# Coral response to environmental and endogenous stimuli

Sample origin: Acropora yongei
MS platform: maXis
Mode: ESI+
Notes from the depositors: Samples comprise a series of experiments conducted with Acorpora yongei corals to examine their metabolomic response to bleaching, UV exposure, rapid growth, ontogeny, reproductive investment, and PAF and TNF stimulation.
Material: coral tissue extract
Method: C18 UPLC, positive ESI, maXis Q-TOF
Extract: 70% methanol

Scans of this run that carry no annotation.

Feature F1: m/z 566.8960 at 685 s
-----
226.9527 -- 100.0
158.9657 -- 54.2
227.9549 -- 11.0
373.2263 -- 9.8
140.9521 -- 8.3
92.9798 -- 7.7
503.8878 -- 7.7
251.1398 -- 7.4
298.9143 -- 6.6
362.9329 -- 6.6
336.9334 -- 6.4
386.2877 -- 6.4
410.9515 -- 6.4
135.0100 -- 6.1
-----

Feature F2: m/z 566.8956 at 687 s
-----
226.9529 -- 100.0
158.9658 -- 53.9
227.9514 -- 15.4
366.9064 -- 7.9
281.1092 -- 6.6
495.3193 -- 6.4
294.9316 -- 6.3
254.1031 -- 5.8
197.0848 -- 5.5
216.9266 -- 5.5
530.7811 -- 5.5
205.1609 -- 5.1
129.9891 -- 5.0
230.9247 -- 5.0
-----

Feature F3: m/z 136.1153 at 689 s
-----
121.0899 -- 100.0
120.0824 -- 71.7
106.0665 -- 24.4
134.0997 -- 22.0
136.1131 -- 21.7
122.0947 -- 14.8
94.0660 -- 6.8
118.0642 -- 6.3
90.0500 -- 5.0
105.0594 -- 4.5
103.0706 -- 4.4
95.0736 -- 4.1
98.9387 -- 4.1
107.0708 -- 3.8
-----

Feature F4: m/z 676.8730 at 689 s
-----
200.9548 -- 100.0
270.9783 -- 75.5
336.9277 -- 69.0
226.9535 -- 59.4
265.9677 -- 28.1
158.9660 -- 21.9
135.0023 -- 18.2
174.9483 -- 17.2
271.9716 -- 16.9
132.9920 -- 16.4
202.9554 -- 15.6
378.9693 -- 15.4
472.9128 -- 15.4
268.9421 -- 14.6
-----

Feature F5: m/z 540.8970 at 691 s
-----
200.9523 -- 100.0
135.0038 -- 63.6
270.9788 -- 39.8
158.9658 -- 23.6
136.0085 -- 22.7
414.8903 -- 19.3
336.9275 -- 18.2
271.0086 -- 16.8
356.8882 -- 16.8
151.1383 -- 16.5
352.1332 -- 16.5
175.0351 -- 16.2
310.9312 -- 15.3
195.1056 -- 13.4
-----

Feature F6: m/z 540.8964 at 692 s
-----
200.9515 -- 100.0
135.0036 -- 63.3
270.9803 -- 46.6
129.9882 -- 39.5
226.9491 -- 33.1
405.2709 -- 27.1
132.9933 -- 26.3
269.9778 -- 25.1
156.9925 -- 23.5
310.0052 -- 22.3
197.9769 -- 21.9
266.9713 -- 20.7
336.9251 -- 20.7
272.0877 -- 19.9
-----

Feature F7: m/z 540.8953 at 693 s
-----
200.9553 -- 100.0
135.0049 -- 56.2
129.9866 -- 21.0
538.2269 -- 21.0
265.9706 -- 19.2
437.2313 -- 19.2
270.9839 -- 18.0
137.0643 -- 16.6
132.9874 -- 16.0
201.9473 -- 15.7
226.9524 -- 14.8
302.1471 -- 14.8
174.9562 -- 14.2
197.9738 -- 13.9
-----

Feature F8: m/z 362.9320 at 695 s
-----
158.9658 -- 100.0
232.0545 -- 18.3
214.0465 -- 17.4
226.9492 -- 17.0
240.0560 -- 13.4
179.1478 -- 13.2
90.9756 -- 11.9
229.0779 -- 11.9
240.0807 -- 11.3
207.0441 -- 10.4
298.2641 -- 9.8
218.7481 -- 9.6
269.0333 -- 9.6
346.2165 -- 9.6
-----

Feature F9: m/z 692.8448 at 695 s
-----
226.9532 -- 100.0
216.9255 -- 62.8
158.9649 -- 36.3
690.5117 -- 25.9
362.9161 -- 22.3
430.9574 -- 21.6
430.9213 -- 20.7
105.0662 -- 20.4
135.0059 -- 19.2
352.9017 -- 18.6
336.9307 -- 18.0
354.8855 -- 18.0
218.9175 -- 17.7
214.1164 -- 17.4
-----

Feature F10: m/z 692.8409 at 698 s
-----
226.9519 -- 100.0
404.9086 -- 30.0
216.9272 -- 27.8
200.9527 -- 26.6
689.4409 -- 25.6
232.1035 -- 21.3
175.9449 -- 19.1
261.1151 -- 18.8
400.8762 -- 18.8
487.2182 -- 18.8
265.9622 -- 18.1
286.9021 -- 18.1
352.9008 -- 18.1
336.9281 -- 17.8
-----

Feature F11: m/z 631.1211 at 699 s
-----
226.9534 -- 100.0
158.9682 -- 98.7
362.9280 -- 40.8
354.8874 -- 20.7
226.0820 -- 20.4
135.0032 -- 18.5
286.9560 -- 18.5
227.9651 -- 18.2
353.9131 -- 17.8
352.9144 -- 17.2
262.0709 -- 16.9
321.1839 -- 16.2
482.8742 -- 15.9
225.9294 -- 15.6
-----

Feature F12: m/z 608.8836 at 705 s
-----
200.9534 -- 100.0
270.9786 -- 18.7
135.0044 -- 18.2
336.9305 -- 18.0
201.9566 -- 15.2
158.9667 -- 11.1
226.9538 -- 10.5
132.9834 -- 10.1
129.9858 -- 9.4
605.4324 -- 8.9
147.0607 -- 8.5
134.9383 -- 8.4
240.0962 -- 8.4
202.9581 -- 7.3
-----

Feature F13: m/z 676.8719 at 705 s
-----
200.9528 -- 100.0
226.9531 -- 32.2
336.9313 -- 27.7
270.9807 -- 27.3
404.9185 -- 27.1
129.9888 -- 19.1
135.0053 -- 16.5
310.9377 -- 14.1
244.9246 -- 12.4
158.9671 -- 11.6
174.9376 -- 11.6
338.9673 -- 11.4
136.0015 -- 11.2
472.8937 -- 11.2
-----

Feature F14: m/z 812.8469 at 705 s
-----
150.1283 -- 100.0
226.9536 -- 28.0
151.1319 -- 21.2
270.9763 -- 18.3
540.8917 -- 18.2
542.9283 -- 17.4
294.9430 -- 16.2
608.8763 -- 15.1
336.9311 -- 13.6
472.9021 -- 13.0
401.9324 -- 12.1
498.9010 -- 11.9
404.9211 -- 10.9
474.9392 -- 10.7
-----

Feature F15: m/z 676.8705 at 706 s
-----
336.9260 -- 100.0
226.9529 -- 57.7
472.9004 -- 44.5
404.9171 -- 42.9
270.9811 -- 36.6
200.9550 -- 29.0
469.9177 -- 27.1
362.9197 -- 22.4
430.9129 -- 22.4
474.9398 -- 19.1
265.9686 -- 17.2
406.9524 -- 16.4
582.7512 -- 15.6
337.9350 -- 15.0
-----

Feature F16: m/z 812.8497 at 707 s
-----
150.1294 -- 100.0
226.9502 -- 32.2
151.1323 -- 24.6
540.8921 -- 16.6
362.9243 -- 14.9
542.9376 -- 14.0
469.9380 -- 12.4
474.9445 -- 12.4
678.7562 -- 12.0
787.8437 -- 10.3
270.9872 -- 9.8
607.8536 -- 9.5
404.9619 -- 9.3
146.1522 -- 9.2
-----

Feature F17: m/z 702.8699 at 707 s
-----
226.9536 -- 100.0
362.9252 -- 22.5
294.9402 -- 19.9
158.9643 -- 16.7
430.9117 -- 16.4
227.9556 -- 9.6
363.9416 -- 6.1
216.9287 -- 5.5
632.2534 -- 5.5
533.1271 -- 5.3
235.0958 -- 5.1
311.1410 -- 5.1
295.9444 -- 4.7
434.8932 -- 4.6
-----

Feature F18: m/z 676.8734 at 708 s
-----
200.9534 -- 100.0
270.9760 -- 47.1
226.9521 -- 39.6
336.9304 -- 38.9
135.0075 -- 31.6
265.9590 -- 23.1
158.9636 -- 22.0
266.9675 -- 21.1
598.8928 -- 16.2
265.9312 -- 14.4
150.1245 -- 14.0
225.9649 -- 13.7
268.9367 -- 13.7
337.9300 -- 13.7
-----

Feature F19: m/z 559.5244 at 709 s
-----
559.5176 -- 100.0
216.9225 -- 44.5
158.9645 -- 22.8
506.8675 -- 13.4
222.9033 -- 13.2
357.1440 -- 13.2
473.3095 -- 11.8
285.0543 -- 11.2
313.8750 -- 10.6
226.9555 -- 10.4
152.9764 -- 10.2
200.9643 -- 10.2
232.9286 -- 10.0
326.8869 -- 9.6
-----

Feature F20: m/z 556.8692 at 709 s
-----
226.9547 -- 100.0
158.9623 -- 87.4
216.9255 -- 58.9
218.9219 -- 45.8
553.3742 -- 36.8
354.9285 -- 35.8
211.1044 -- 34.2
214.9673 -- 32.6
451.3082 -- 32.1
552.2372 -- 27.9
135.0008 -- 27.4
360.9149 -- 26.8
310.8606 -- 26.3
381.3128 -- 26.3
-----

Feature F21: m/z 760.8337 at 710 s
-----
226.9543 -- 100.0
216.9217 -- 44.7
362.9405 -- 39.5
352.8986 -- 38.8
294.9432 -- 38.2
336.9224 -- 25.2
284.9065 -- 23.0
536.4645 -- 23.0
530.8649 -- 21.4
417.2204 -- 20.1
557.8682 -- 19.7
107.9705 -- 19.4
329.2299 -- 19.1
422.8995 -- 19.1
-----

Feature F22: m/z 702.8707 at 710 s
-----
226.9526 -- 100.0
362.9293 -- 28.0
294.9429 -- 19.4
158.9652 -- 17.3
430.9071 -- 11.7
227.9578 -- 7.6
296.9050 -- 7.0
101.0621 -- 6.2
348.8956 -- 5.9
497.1340 -- 5.9
383.9797 -- 5.6
635.3560 -- 5.4
135.0075 -- 5.3
228.9457 -- 5.1
-----

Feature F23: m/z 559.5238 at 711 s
-----
559.5160 -- 100.0
226.9524 -- 14.5
200.9541 -- 12.6
158.9661 -- 11.7
216.9272 -- 11.0
218.9201 -- 9.0
557.4456 -- 8.4
240.8834 -- 7.3
128.9541 -- 7.2
468.2835 -- 7.2
148.9396 -- 6.8
241.2233 -- 6.6
298.9167 -- 6.1
220.9171 -- 5.8
-----

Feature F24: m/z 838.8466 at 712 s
-----
430.9152 -- 100.0
362.9303 -- 81.9
226.9538 -- 77.3
173.0798 -- 45.1
158.9626 -- 36.4
498.8994 -- 34.0
294.9376 -- 25.5
336.9221 -- 18.3
135.0030 -- 13.5
175.1261 -- 13.5
566.8876 -- 13.3
634.8871 -- 13.1
158.9934 -- 12.9
200.9541 -- 12.6
-----

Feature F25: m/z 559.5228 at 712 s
-----
559.5176 -- 100.0
226.9520 -- 30.6
216.9240 -- 11.0
158.9648 -- 10.9
219.0984 -- 10.9
556.5335 -- 8.7
287.8901 -- 8.4
249.1692 -- 8.2
270.9789 -- 7.6
135.0012 -- 7.3
557.5132 -- 7.0
218.9305 -- 6.3
162.0544 -- 6.0
526.8140 -- 6.0
-----

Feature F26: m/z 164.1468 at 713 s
-----
135.1060 -- 100.0
134.0986 -- 47.6
148.1118 -- 23.6
120.0825 -- 22.6
149.1212 -- 21.4
121.0906 -- 15.6
136.1100 -- 12.7
106.0700 -- 6.7
116.0487 -- 6.7
122.0973 -- 6.2
94.0653 -- 5.9
137.1832 -- 5.9
150.1223 -- 5.9
118.0619 -- 5.5
-----

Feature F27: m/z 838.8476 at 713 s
-----
226.9528 -- 100.0
173.0785 -- 82.0
362.9295 -- 68.2
430.9163 -- 48.8
498.8983 -- 38.5
566.8844 -- 37.0
294.9388 -- 31.4
158.9651 -- 15.0
178.1559 -- 13.6
431.9197 -- 13.2
179.1747 -- 12.5
470.9487 -- 12.5
270.9745 -- 12.3
228.9487 -- 11.7
-----

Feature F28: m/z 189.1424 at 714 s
-----
134.0979 -- 100.0
149.1215 -- 39.7
174.1345 -- 22.5
161.1161 -- 10.5
159.0997 -- 9.9
176.1111 -- 8.2
175.1195 -- 8.0
130.0661 -- 7.8
172.1196 -- 7.7
119.1173 -- 7.5
163.1274 -- 7.5
150.1248 -- 7.2
135.1089 -- 6.2
150.9109 -- 3.5
-----

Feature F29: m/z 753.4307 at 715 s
-----
685.4354 -- 100.0
686.4399 -- 50.7
226.9517 -- 38.0
709.3725 -- 25.8
685.5104 -- 20.4
481.2087 -- 16.3
688.4507 -- 16.3
430.9056 -- 15.6
712.3643 -- 15.4
294.9463 -- 14.7
135.0030 -- 14.5
577.3350 -- 14.5
403.6573 -- 13.8
126.1556 -- 13.4
-----

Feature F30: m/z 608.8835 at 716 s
-----
200.9532 -- 100.0
135.0016 -- 16.4
158.9671 -- 11.6
265.9624 -- 11.5
226.9527 -- 9.9
336.9271 -- 9.5
103.0157 -- 7.9
301.0744 -- 6.4
129.9904 -- 6.2
244.9706 -- 6.1
446.9120 -- 6.1
398.8635 -- 6.0
578.8263 -- 5.7
200.9918 -- 5.5
-----

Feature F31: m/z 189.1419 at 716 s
-----
134.0980 -- 100.0
149.1208 -- 82.1
136.1078 -- 25.6
130.0701 -- 21.4
145.0903 -- 21.1
189.1385 -- 20.7
158.1059 -- 20.3
144.0811 -- 20.0
120.0810 -- 18.6
133.0879 -- 18.2
160.1170 -- 18.2
175.1030 -- 17.9
107.0765 -- 17.5
135.1019 -- 16.1
-----

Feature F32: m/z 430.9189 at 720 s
-----
158.9661 -- 100.0
226.9518 -- 46.4
265.9673 -- 12.6
223.1500 -- 12.2
161.0176 -- 10.2
294.9398 -- 10.0
362.2470 -- 10.0
428.3589 -- 10.0
311.2975 -- 9.6
150.1369 -- 9.4
160.9671 -- 9.4
90.9777 -- 8.8
123.0435 -- 8.8
258.9230 -- 8.8
-----

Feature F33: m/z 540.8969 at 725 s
-----
200.9518 -- 100.0
135.0035 -- 53.5
226.9538 -- 40.5
158.9618 -- 21.2
299.3047 -- 15.6
538.5434 -- 14.2
314.0889 -- 11.9
130.9932 -- 11.5
265.9651 -- 11.5
201.9573 -- 11.3
270.9749 -- 10.9
203.0311 -- 10.7
313.8809 -- 10.3
379.9176 -- 10.3
-----

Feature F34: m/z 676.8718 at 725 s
-----
200.9519 -- 100.0
336.9280 -- 65.0
226.9486 -- 39.7
270.9780 -- 19.2
265.9637 -- 18.1
378.9136 -- 16.6
158.9654 -- 15.3
268.9381 -- 14.9
257.9398 -- 14.0
278.1902 -- 13.6
404.9214 -- 13.2
211.8851 -- 12.7
266.9711 -- 12.3
431.9316 -- 12.3
-----

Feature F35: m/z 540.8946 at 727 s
-----
135.0038 -- 100.0
200.9541 -- 70.7
129.9899 -- 29.3
132.9897 -- 25.7
286.1205 -- 19.8
405.9161 -- 18.2
163.0721 -- 16.8
274.9511 -- 15.4
477.2187 -- 15.4
211.0322 -- 15.1
239.0275 -- 14.5
158.9684 -- 14.2
176.0662 -- 14.0
210.9137 -- 14.0
-----

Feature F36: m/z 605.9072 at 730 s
-----
200.9528 -- 100.0
265.9640 -- 65.3
404.9179 -- 59.8
226.9521 -- 52.3
336.9322 -- 43.9
472.9116 -- 24.3
270.9838 -- 22.8
129.9867 -- 19.9
198.9607 -- 17.3
338.1073 -- 16.8
266.9616 -- 16.5
268.9684 -- 16.2
291.9876 -- 16.2
402.9866 -- 15.9
-----

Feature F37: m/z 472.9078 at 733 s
-----
200.9523 -- 100.0
226.9526 -- 29.6
270.9741 -- 28.7
336.9287 -- 28.5
471.3283 -- 22.8
90.9795 -- 20.8
135.0039 -- 19.3
265.9594 -- 16.8
407.1557 -- 12.8
268.9452 -- 11.7
203.0670 -- 10.8
123.0435 -- 10.4
337.0319 -- 10.4
202.9921 -- 9.8
-----

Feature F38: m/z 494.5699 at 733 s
-----
494.5660 -- 100.0
158.9674 -- 18.4
438.2511 -- 13.4
228.9124 -- 10.8
135.0078 -- 10.2
249.1473 -- 10.2
123.0479 -- 9.8
229.0027 -- 9.8
226.9384 -- 9.6
270.3144 -- 9.4
491.4082 -- 9.2
150.9328 -- 8.8
317.1837 -- 8.8
265.1046 -- 8.6
-----

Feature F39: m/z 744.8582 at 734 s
-----
472.9001 -- 100.0
540.8901 -- 65.9
404.9137 -- 51.3
336.9249 -- 48.4
226.9501 -- 38.6
474.9356 -- 35.4
200.9500 -- 30.5
265.9607 -- 27.3
362.9204 -- 26.3
404.8369 -- 19.2
473.9096 -- 19.2
205.0753 -- 18.8
401.9334 -- 18.8
588.7803 -- 18.8
-----

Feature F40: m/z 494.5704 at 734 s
-----
223.9229 -- 100.0
158.9691 -- 84.8
227.0847 -- 78.5
283.8049 -- 72.2
426.8020 -- 69.6
242.2776 -- 65.8
448.2132 -- 62.0
150.1315 -- 58.2
226.9499 -- 57.0
452.4957 -- 55.7
314.9080 -- 54.4
179.1048 -- 51.9
299.9879 -- 51.9
357.1655 -- 51.9
-----

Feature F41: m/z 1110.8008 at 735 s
-----
226.9504 -- 100.0
430.9130 -- 36.6
566.8906 -- 22.3
498.9020 -- 21.8
770.8390 -- 20.0
839.8116 -- 16.1
379.9178 -- 14.3
265.9633 -- 14.0
362.9260 -- 14.0
702.9044 -- 14.0
772.8652 -- 13.8
838.7853 -- 13.5
333.9508 -- 13.2
636.8796 -- 12.7
-----

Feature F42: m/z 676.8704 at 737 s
-----
200.9527 -- 100.0
336.9304 -- 42.1
270.9805 -- 20.4
226.9532 -- 13.5
378.9182 -- 13.3
406.9384 -- 11.7
404.9156 -- 11.0
446.9059 -- 11.0
201.9554 -- 10.9
447.3421 -- 10.7
281.2162 -- 9.9
430.9115 -- 9.2
306.9078 -- 9.1
311.9418 -- 9.1
-----

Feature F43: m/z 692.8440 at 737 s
-----
226.9525 -- 100.0
158.9662 -- 67.3
216.9249 -- 53.5
200.9517 -- 24.7
218.9206 -- 23.5
633.4548 -- 21.8
362.9240 -- 19.4
352.9033 -- 18.8
355.0591 -- 17.9
268.9579 -- 17.7
354.9054 -- 17.1
282.9778 -- 16.8
328.8900 -- 16.8
404.9055 -- 16.8
-----

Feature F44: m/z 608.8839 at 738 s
-----
200.9529 -- 100.0
135.0041 -- 60.5
336.9314 -- 34.9
270.9787 -- 31.9
227.9561 -- 20.8
226.9526 -- 18.1
202.9518 -- 12.7
384.9513 -- 10.9
573.3117 -- 10.7
129.9830 -- 10.5
352.8882 -- 10.5
337.0577 -- 10.1
340.9014 -- 9.9
596.1890 -- 9.9
-----

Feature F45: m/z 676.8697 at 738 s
-----
404.9166 -- 100.0
200.9532 -- 65.1
270.9806 -- 62.4
336.9270 -- 50.4
472.9037 -- 33.0
226.9526 -- 30.9
514.8861 -- 21.1
673.5460 -- 20.8
474.9217 -- 20.5
135.0008 -- 20.2
158.9736 -- 17.7
336.2946 -- 17.7
219.0221 -- 17.1
461.3882 -- 17.1
-----

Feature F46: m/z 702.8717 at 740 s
-----
226.9527 -- 100.0
158.9650 -- 31.4
362.9259 -- 30.8
430.9157 -- 30.0
294.9402 -- 24.6
295.9559 -- 8.3
243.9417 -- 7.1
311.0152 -- 6.6
363.9273 -- 6.3
226.9921 -- 6.1
572.9593 -- 6.1
592.7780 -- 6.0
159.0338 -- 5.8
200.9617 -- 5.8
-----

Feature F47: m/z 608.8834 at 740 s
-----
200.9543 -- 100.0
336.9262 -- 38.1
135.0074 -- 35.3
270.9802 -- 22.1
158.9650 -- 19.5
226.9505 -- 18.6
268.9372 -- 18.0
207.0386 -- 14.3
385.1701 -- 12.6
227.9591 -- 12.0
378.9152 -- 12.0
329.2301 -- 11.8
606.3834 -- 11.8
461.0593 -- 11.3
-----

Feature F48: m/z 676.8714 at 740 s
-----
472.9045 -- 100.0
336.9294 -- 55.1
406.9500 -- 46.9
226.9552 -- 39.2
270.9805 -- 35.8
200.9552 -- 28.4
362.9234 -- 27.8
498.9016 -- 19.9
338.9772 -- 17.3
294.9381 -- 17.0
404.9146 -- 17.0
200.9813 -- 15.9
541.8761 -- 15.3
631.3343 -- 15.3
-----

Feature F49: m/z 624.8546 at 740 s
-----
226.9524 -- 100.0
216.9238 -- 34.6
135.0055 -- 29.6
311.2870 -- 25.4
376.8687 -- 25.4
412.2802 -- 24.6
298.1683 -- 18.9
200.9548 -- 16.6
378.8842 -- 16.6
218.9191 -- 15.7
239.9700 -- 15.7
132.9852 -- 15.1
283.0018 -- 15.1
310.9345 -- 15.1
-----

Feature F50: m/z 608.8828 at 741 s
-----
200.9542 -- 100.0
270.9797 -- 43.2
226.9529 -- 30.2
135.0074 -- 25.1
336.9300 -- 22.7
265.9633 -- 13.8
90.9817 -- 10.5
206.0865 -- 10.0
269.0928 -- 9.5
606.6981 -- 8.7
201.9562 -- 8.6
606.8843 -- 8.6
268.9444 -- 8.1
361.2296 -- 8.1
-----

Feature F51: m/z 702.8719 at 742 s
-----
226.9525 -- 100.0
362.9290 -- 29.7
158.9625 -- 14.5
294.9370 -- 14.5
430.9167 -- 11.2
431.9046 -- 10.4
363.9247 -- 8.3
364.9315 -- 7.2
269.2002 -- 6.8
216.9214 -- 6.3
228.9669 -- 5.6
301.2104 -- 5.6
528.8542 -- 5.5
251.1274 -- 5.3
-----

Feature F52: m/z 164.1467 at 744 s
-----
135.1052 -- 100.0
134.0990 -- 67.5
149.1197 -- 37.1
120.0815 -- 17.2
148.1136 -- 13.8
164.1460 -- 12.4
136.1079 -- 10.9
106.0662 -- 7.3
147.0943 -- 6.9
118.0745 -- 5.5
91.0593 -- 5.2
122.0956 -- 5.2
150.1237 -- 5.2
121.0933 -- 5.0
-----

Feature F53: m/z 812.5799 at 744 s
-----
150.1300 -- 100.0
336.9258 -- 31.0
226.9531 -- 19.3
270.9818 -- 13.9
135.1052 -- 11.3
430.9102 -- 11.0
151.1334 -- 9.6
362.9288 -- 9.5
404.9190 -- 9.3
294.9432 -- 9.1
770.5236 -- 8.4
472.9009 -- 7.9
401.9412 -- 6.6
448.9291 -- 5.3
-----

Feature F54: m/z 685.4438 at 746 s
-----
685.4345 -- 100.0
226.9569 -- 58.9
256.9668 -- 32.5
414.8701 -- 24.3
619.5251 -- 22.3
648.3789 -- 22.3
329.9778 -- 21.6
370.9192 -- 20.9
129.9843 -- 20.2
362.9331 -- 20.2
265.9643 -- 19.2
627.8732 -- 19.2
551.4937 -- 18.8
132.9828 -- 16.8
-----

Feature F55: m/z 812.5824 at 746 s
-----
150.1296 -- 100.0
336.9279 -- 33.9
270.9783 -- 26.3
151.1341 -- 24.2
474.9468 -- 17.3
265.9619 -- 15.1
200.9488 -- 14.6
404.9160 -- 13.5
226.9481 -- 13.4
184.0746 -- 12.5
135.1045 -- 10.8
294.9500 -- 9.8
420.9400 -- 8.9
401.9561 -- 8.8
-----

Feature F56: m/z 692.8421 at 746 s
-----
226.9524 -- 100.0
216.9211 -- 34.7
690.4189 -- 32.8
336.9247 -- 27.8
352.8990 -- 20.9
292.9778 -- 19.3
270.9715 -- 18.7
158.9644 -- 16.2
419.1250 -- 16.2
404.9168 -- 16.0
517.9313 -- 16.0
189.0927 -- 15.7
420.8690 -- 15.7
420.8926 -- 15.1
-----

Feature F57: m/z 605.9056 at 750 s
-----
200.9528 -- 100.0
129.9890 -- 33.2
197.9746 -- 25.0
226.9552 -- 19.7
132.9942 -- 16.6
175.9524 -- 15.0
527.8102 -- 14.2
386.1660 -- 14.0
212.9879 -- 13.7
603.4553 -- 13.2
547.3695 -- 12.9
566.4791 -- 12.9
294.9600 -- 12.1
310.9270 -- 12.1
-----

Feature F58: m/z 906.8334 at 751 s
-----
430.9124 -- 100.0
362.9298 -- 79.0
498.9023 -- 51.4
566.8891 -- 45.8
226.9506 -- 32.1
634.8765 -- 24.1
228.9545 -- 16.3
431.4285 -- 16.3
158.9634 -- 16.0
431.9247 -- 16.0
485.9880 -- 14.6
135.0072 -- 14.1
567.8917 -- 13.7
265.9672 -- 13.2
-----

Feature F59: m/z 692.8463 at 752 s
-----
226.9512 -- 100.0
200.9569 -- 39.9
352.8960 -- 38.3
216.9179 -- 33.9
689.4323 -- 23.5
352.9188 -- 21.9
362.9274 -- 21.6
218.9218 -- 21.3
472.9067 -- 19.4
376.8528 -- 16.7
147.0076 -- 15.8
269.9448 -- 15.8
313.0010 -- 15.8
636.8661 -- 15.8
-----

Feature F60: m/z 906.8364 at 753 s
-----
430.9148 -- 100.0
498.9042 -- 74.0
566.8943 -- 50.1
226.9538 -- 38.6
362.9276 -- 35.3
431.9117 -- 22.3
158.9656 -- 21.4
702.8503 -- 14.3
129.9867 -- 13.2
226.9957 -- 13.2
634.9248 -- 12.8
294.9365 -- 12.4
893.6289 -- 12.4
216.9323 -- 11.9
-----

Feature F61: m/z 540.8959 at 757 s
-----
200.9541 -- 100.0
129.9887 -- 39.5
270.9807 -- 30.8
135.0043 -- 29.5
243.9414 -- 18.7
539.3537 -- 17.4
265.9607 -- 16.7
377.2083 -- 16.7
220.9169 -- 14.9
201.9645 -- 14.1
230.9070 -- 13.3
341.1584 -- 12.6
282.2788 -- 12.3
242.9416 -- 12.0
-----

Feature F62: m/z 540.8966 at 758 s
-----
200.9522 -- 100.0
135.0051 -- 25.8
158.9626 -- 24.9
129.9911 -- 24.6
150.1323 -- 17.7
350.1156 -- 16.0
132.9896 -- 15.4
265.9802 -- 14.8
408.8722 -- 14.3
90.9795 -- 13.7
226.9489 -- 13.2
415.1943 -- 13.2
202.9978 -- 12.3
538.4620 -- 11.5
-----

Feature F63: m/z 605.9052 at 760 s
-----
200.9538 -- 100.0
265.9654 -- 35.6
336.9273 -- 32.2
158.9607 -- 24.8
201.9586 -- 20.7
226.9531 -- 17.8
604.4001 -- 17.3
261.9581 -- 15.4
183.0016 -- 15.1
129.9872 -- 14.2
153.9774 -- 14.2
337.0139 -- 13.9
489.0292 -- 13.7
198.9747 -- 13.5
-----

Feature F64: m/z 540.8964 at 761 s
-----
200.9545 -- 100.0
135.0036 -- 53.0
226.9517 -- 20.2
202.9949 -- 18.2
90.9776 -- 12.0
183.0633 -- 11.8
300.9269 -- 11.4
150.1270 -- 10.9
197.9788 -- 9.4
354.2424 -- 9.0
129.9842 -- 8.6
199.0082 -- 8.6
201.0206 -- 8.6
201.9528 -- 8.6
-----

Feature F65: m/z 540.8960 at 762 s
-----
200.9538 -- 100.0
135.0043 -- 23.2
158.9635 -- 17.1
270.9837 -- 15.5
159.9661 -- 14.0
265.9542 -- 12.9
129.9888 -- 10.3
293.1344 -- 8.9
162.0165 -- 8.7
330.8495 -- 8.6
226.9501 -- 8.2
275.1094 -- 7.7
175.9525 -- 7.4
202.9890 -- 7.4
-----

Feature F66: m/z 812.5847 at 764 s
-----
150.1288 -- 100.0
472.9103 -- 35.2
151.1285 -- 27.3
430.9141 -- 19.8
474.9428 -- 19.1
265.9649 -- 18.7
608.8701 -- 18.3
498.8973 -- 17.7
294.9431 -- 16.1
540.8948 -- 16.1
566.9001 -- 15.5
469.9207 -- 14.1
167.0681 -- 12.4
809.5410 -- 12.2
-----

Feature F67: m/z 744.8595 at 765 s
-----
200.9501 -- 100.0
336.9249 -- 75.3
226.9516 -- 67.0
270.9754 -- 41.3
472.8986 -- 24.6
265.9670 -- 23.5
283.1111 -- 22.1
404.9155 -- 21.2
294.9366 -- 18.9
369.1683 -- 17.5
476.3868 -- 17.2
585.9198 -- 16.6
656.9486 -- 16.3
337.9229 -- 16.0
-----

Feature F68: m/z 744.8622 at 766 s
-----
200.9546 -- 100.0
336.9272 -- 72.5
226.9527 -- 63.6
270.9758 -- 54.8
404.9162 -- 48.6
265.9644 -- 31.5
294.9385 -- 30.7
362.9257 -- 27.8
283.9429 -- 23.0
163.0745 -- 19.3
405.9156 -- 19.3
333.9770 -- 18.8
183.0391 -- 18.5
474.9515 -- 18.5
-----

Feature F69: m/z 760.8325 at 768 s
-----
226.9519 -- 100.0
352.9078 -- 36.6
294.9421 -- 34.0
420.8855 -- 31.9
488.8882 -- 28.9
147.0053 -- 28.1
514.2557 -- 27.7
218.9278 -- 26.4
265.9641 -- 26.4
499.9020 -- 26.0
420.9605 -- 25.5
398.8620 -- 25.1
354.8898 -- 24.7
421.9143 -- 24.7
-----

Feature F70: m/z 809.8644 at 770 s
-----
150.1294 -- 100.0
404.9156 -- 31.1
226.9526 -- 26.3
336.9310 -- 24.9
265.9599 -- 24.5
462.8715 -- 22.7
333.9438 -- 19.3
294.9391 -- 18.1
472.9110 -- 16.9
430.9105 -- 14.3
668.2296 -- 13.3
446.9167 -- 12.4
135.0051 -- 12.2
401.9340 -- 11.8
-----

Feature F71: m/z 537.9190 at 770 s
-----
200.9531 -- 100.0
226.9488 -- 21.6
271.1456 -- 15.4
385.1806 -- 13.2
158.9635 -- 13.0
265.9642 -- 12.8
135.0105 -- 12.6
197.9712 -- 11.8
516.3416 -- 11.8
394.2006 -- 11.0
232.9189 -- 10.6
300.2983 -- 10.4
198.9629 -- 9.6
436.0283 -- 9.6
-----

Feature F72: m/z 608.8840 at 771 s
-----
200.9537 -- 100.0
270.9792 -- 31.7
135.0048 -- 25.6
336.9289 -- 14.7
158.9665 -- 14.3
606.3170 -- 12.5
301.2091 -- 10.9
158.9905 -- 10.2
175.0292 -- 10.2
150.1314 -- 10.1
203.0680 -- 9.9
378.9290 -- 9.7
471.7547 -- 9.6
242.9290 -- 9.4
-----

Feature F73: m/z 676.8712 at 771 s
-----
200.9522 -- 100.0
336.9256 -- 85.5
226.9516 -- 56.9
265.9598 -- 36.7
270.9774 -- 31.5
266.9701 -- 19.2
514.8903 -- 15.5
402.8369 -- 14.7
135.0038 -- 14.2
362.2191 -- 14.2
158.9632 -- 13.9
641.4426 -- 13.9
268.9457 -- 13.1
227.9528 -- 12.9
-----

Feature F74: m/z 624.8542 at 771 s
-----
226.9507 -- 100.0
216.9249 -- 42.3
158.9654 -- 38.2
270.9781 -- 25.9
298.9131 -- 19.2
458.8762 -- 18.7
582.4084 -- 16.9
205.9681 -- 16.7
622.0322 -- 16.4
106.9478 -- 15.6
210.9128 -- 15.4
340.3570 -- 14.9
239.9628 -- 14.6
281.9403 -- 14.4
-----

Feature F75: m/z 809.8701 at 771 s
-----
150.1289 -- 100.0
226.9540 -- 32.9
200.9502 -- 26.5
472.9030 -- 24.7
333.9428 -- 20.2
362.9293 -- 20.2
336.9256 -- 18.7
404.9139 -- 17.7
401.9404 -- 15.6
163.0003 -- 13.2
331.9098 -- 13.0
465.2116 -- 12.3
271.9750 -- 11.9
684.5477 -- 11.9
-----

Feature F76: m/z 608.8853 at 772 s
-----
200.9530 -- 100.0
135.0053 -- 21.5
270.9793 -- 15.8
226.9540 -- 13.0
336.9287 -- 12.6
268.9349 -- 10.5
265.9670 -- 9.5
379.9026 -- 8.7
606.3893 -- 7.7
339.9605 -- 7.2
202.9832 -- 7.1
162.9396 -- 6.9
230.9277 -- 6.8
283.0412 -- 6.7
-----

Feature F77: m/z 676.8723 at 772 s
-----
200.9536 -- 100.0
270.9789 -- 46.4
226.9513 -- 43.8
336.9265 -- 43.4
134.9994 -- 20.9
404.9228 -- 17.9
268.9399 -- 12.1
406.9301 -- 11.3
362.9303 -- 10.6
378.9258 -- 10.6
338.9778 -- 10.4
343.1566 -- 10.2
375.9409 -- 10.2
303.2404 -- 9.8
-----

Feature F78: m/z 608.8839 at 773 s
-----
200.9537 -- 100.0
336.9277 -- 27.8
226.9511 -- 25.2
135.0002 -- 14.1
265.9633 -- 9.7
177.0842 -- 8.2
266.9386 -- 8.2
447.9112 -- 6.8
197.9793 -- 6.7
392.2086 -- 6.7
159.9612 -- 6.6
311.9262 -- 6.4
294.9329 -- 6.2
225.1820 -- 6.0
-----

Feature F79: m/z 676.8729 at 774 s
-----
200.9525 -- 100.0
265.9669 -- 44.9
226.9516 -- 33.6
336.9279 -- 30.0
270.9761 -- 23.5
404.9164 -- 20.9
158.9686 -- 19.6
268.9335 -- 19.2
135.0060 -- 18.2
362.9366 -- 18.2
294.9414 -- 16.0
384.8808 -- 14.4
674.6152 -- 13.8
330.8459 -- 12.8
-----

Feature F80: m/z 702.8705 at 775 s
-----
226.9517 -- 100.0
362.9268 -- 41.3
294.9377 -- 36.8
430.9143 -- 15.8
158.9656 -- 13.2
227.9569 -- 8.1
90.9795 -- 7.1
500.0619 -- 6.2
260.9603 -- 5.9
160.9771 -- 5.7
286.9590 -- 5.7
228.9665 -- 5.4
174.9376 -- 5.2
363.9352 -- 5.2
-----

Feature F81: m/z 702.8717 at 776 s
-----
226.9518 -- 100.0
430.9123 -- 19.6
362.9279 -- 17.4
294.9390 -- 13.4
158.9667 -- 10.6
227.9545 -- 7.1
627.8669 -- 4.8
160.9793 -- 4.6
270.9753 -- 4.6
256.9758 -- 4.2
226.9170 -- 4.1
501.2633 -- 4.0
431.9125 -- 3.9
295.9413 -- 3.9
-----

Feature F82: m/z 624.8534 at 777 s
-----
226.9516 -- 100.0
216.9236 -- 37.4
200.9538 -- 32.8
284.9067 -- 31.9
230.9307 -- 18.5
502.8731 -- 18.5
218.9315 -- 18.2
210.1249 -- 17.3
273.1779 -- 16.7
227.9614 -- 16.4
243.9472 -- 16.4
310.9266 -- 16.1
149.0169 -- 15.8
150.1316 -- 15.8
-----

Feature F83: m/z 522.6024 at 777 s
-----
522.5995 -- 100.0
135.0028 -- 30.9
270.3139 -- 28.8
341.8638 -- 21.6
488.3240 -- 20.7
231.9177 -- 20.1
507.2965 -- 19.5
371.1829 -- 17.4
477.2827 -- 17.4
330.8416 -- 17.1
486.7596 -- 16.5
267.9958 -- 15.3
404.1207 -- 15.3
497.2523 -- 15.3
-----

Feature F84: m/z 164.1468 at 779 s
-----
135.1047 -- 100.0
134.0981 -- 62.7
149.1204 -- 31.1
120.0809 -- 26.4
136.1098 -- 20.7
150.1222 -- 16.9
164.1449 -- 16.1
121.0897 -- 11.7
148.1130 -- 10.9
119.0705 -- 8.0
107.0722 -- 7.3
134.1489 -- 6.3
149.0829 -- 5.7
122.1005 -- 5.4
-----

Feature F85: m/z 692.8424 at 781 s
-----
226.9519 -- 100.0
158.9655 -- 19.5
336.9250 -- 17.7
690.4404 -- 17.3
352.8989 -- 15.9
284.9208 -- 14.3
307.2498 -- 12.9
135.0022 -- 12.7
660.8533 -- 12.7
488.8966 -- 12.1
227.9577 -- 11.9
376.8565 -- 11.9
680.8318 -- 11.5
291.9123 -- 11.3
-----

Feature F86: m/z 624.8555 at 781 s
-----
226.9534 -- 100.0
216.9231 -- 63.6
200.9561 -- 44.0
158.9643 -- 38.3
218.9209 -- 25.0
284.9969 -- 19.6
159.9761 -- 19.3
190.9442 -- 17.5
393.9760 -- 16.6
217.9280 -- 16.0
208.8894 -- 15.7
270.9717 -- 15.7
239.9604 -- 15.4
276.9261 -- 15.1
-----

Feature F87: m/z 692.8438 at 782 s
-----
226.9536 -- 100.0
216.9257 -- 53.9
200.9535 -- 41.0
352.8959 -- 38.0
158.9628 -- 34.1
690.4139 -- 23.4
368.2368 -- 20.1
336.9313 -- 18.3
351.1700 -- 18.0
362.9341 -- 18.0
434.8844 -- 18.0
360.3098 -- 17.1
572.8629 -- 17.1
135.0065 -- 16.8
-----

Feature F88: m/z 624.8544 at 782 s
-----
226.9546 -- 100.0
200.9543 -- 41.0
216.9239 -- 37.6
376.8618 -- 20.9
158.9657 -- 20.5
554.3992 -- 16.5
271.0050 -- 15.8
336.9147 -- 14.5
363.9188 -- 13.9
354.9018 -- 13.5
201.0910 -- 13.2
265.9605 -- 13.2
362.9257 -- 13.2
205.0756 -- 13.0
-----

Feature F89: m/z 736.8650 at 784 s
-----
226.9520 -- 100.0
294.9365 -- 56.5
362.9271 -- 38.6
430.9187 -- 36.9
200.9516 -- 28.1
326.8790 -- 26.4
566.8850 -- 26.4
462.8802 -- 17.6
666.5537 -- 16.5
158.9601 -- 16.0
216.9237 -- 16.0
695.6636 -- 16.0
404.9174 -- 15.7
227.9495 -- 14.9
-----

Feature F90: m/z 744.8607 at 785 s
-----
226.9539 -- 100.0
472.9034 -- 81.7
336.9236 -- 67.0
540.8908 -- 53.1
158.9637 -- 45.9
362.9276 -- 41.6
541.8853 -- 35.0
474.9305 -- 34.2
430.9161 -- 33.8
200.9536 -- 24.6
404.9145 -- 21.1
582.8586 -- 16.6
473.9056 -- 15.6
498.9011 -- 15.6
-----

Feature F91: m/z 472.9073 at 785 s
-----
200.9549 -- 100.0
135.0039 -- 48.4
174.9530 -- 25.7
268.9353 -- 18.5
268.1396 -- 18.2
296.1164 -- 17.7
90.9852 -- 17.5
133.9852 -- 16.7
385.2555 -- 16.4
158.9677 -- 14.6
456.2850 -- 13.8
303.1057 -- 13.5
202.9920 -- 13.2
280.8795 -- 12.7
-----
